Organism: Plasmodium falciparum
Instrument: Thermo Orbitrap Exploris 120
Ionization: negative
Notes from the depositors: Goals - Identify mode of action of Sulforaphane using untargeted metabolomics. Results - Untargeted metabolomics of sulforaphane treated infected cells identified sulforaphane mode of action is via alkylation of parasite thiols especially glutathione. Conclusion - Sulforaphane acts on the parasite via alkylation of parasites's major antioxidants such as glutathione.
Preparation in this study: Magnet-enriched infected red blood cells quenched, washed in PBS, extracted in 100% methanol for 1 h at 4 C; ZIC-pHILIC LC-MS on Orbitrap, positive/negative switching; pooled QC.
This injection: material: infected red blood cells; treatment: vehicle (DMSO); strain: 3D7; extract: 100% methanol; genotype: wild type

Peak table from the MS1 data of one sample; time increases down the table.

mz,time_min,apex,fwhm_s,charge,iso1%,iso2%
371.066,2.51,6.8e4,5,-,-,-
417.769,2.52,1.3e5,16,-,-,-
340.203,2.52,1.1e5,16,-,-,-
854.556,2.52,8.8e4,9,-,-,-
1009.747,2.52,8.0e4,13,-,-,-
867.559,2.54,3.0e5,27,-,-,-
649.505,2.55,1.5e5,17,-,-,-
727.529,2.55,1.1e5,6,-,-,-
249.150,2.57,5.5e5,28,1,30,-
297.153,2.57,2.3e5,24,-,-,-
522.489,2.57,1.8e5,26,-,-,-
238.128,2.57,7.8e4,5,-,-,-
510.292,2.58,1.3e5,31,-,-,-
790.523,2.58,1.3e5,16,-,-,-
497.289,2.58,1.1e5,10,-,-,-
841.544,2.60,3.9e5,38,-,-,-
283.273,2.60,1.6e5,19,-,-,-
339.327,2.60,1.5e5,40,-,-,-
281.257,2.60,1.4e5,6,-,-,-
828.540,2.60,7.8e4,9,-,-,-
283.256,2.61,3.4e5,7,-,-,-
826.561,2.61,1.2e5,26,-,-,-
353.343,2.61,1.0e5,10,-,-,-
277.145,2.63,5.7e5,26,-,-,-
660.493,2.63,3.4e5,24,-,-,-
686.509,2.63,3.3e5,29,-,-,-
508.474,2.63,2.9e5,40,-,-,-
683.489,2.63,2.7e5,28,-,-,-
657.474,2.63,2.4e5,25,-,-,-
309.280,2.63,2.1e5,27,-,-,-
255.224,2.63,1.7e5,12,-,-,-
281.258,2.63,1.5e5,29,-,-,-
656.498,2.63,1.3e5,11,-,-,-
789.528,2.63,1.2e5,9,-,-,-
507.273,2.63,9.8e4,5,-,-,-
143.035,2.63,9.3e4,8,-,-,-
558.320,2.63,6.5e4,6,-,-,-
278.221,2.64,3.3e5,22,-,-,-
633.510,2.64,2.4e5,25,-,-,-
778.559,2.66,1.9e5,48,-,-,-
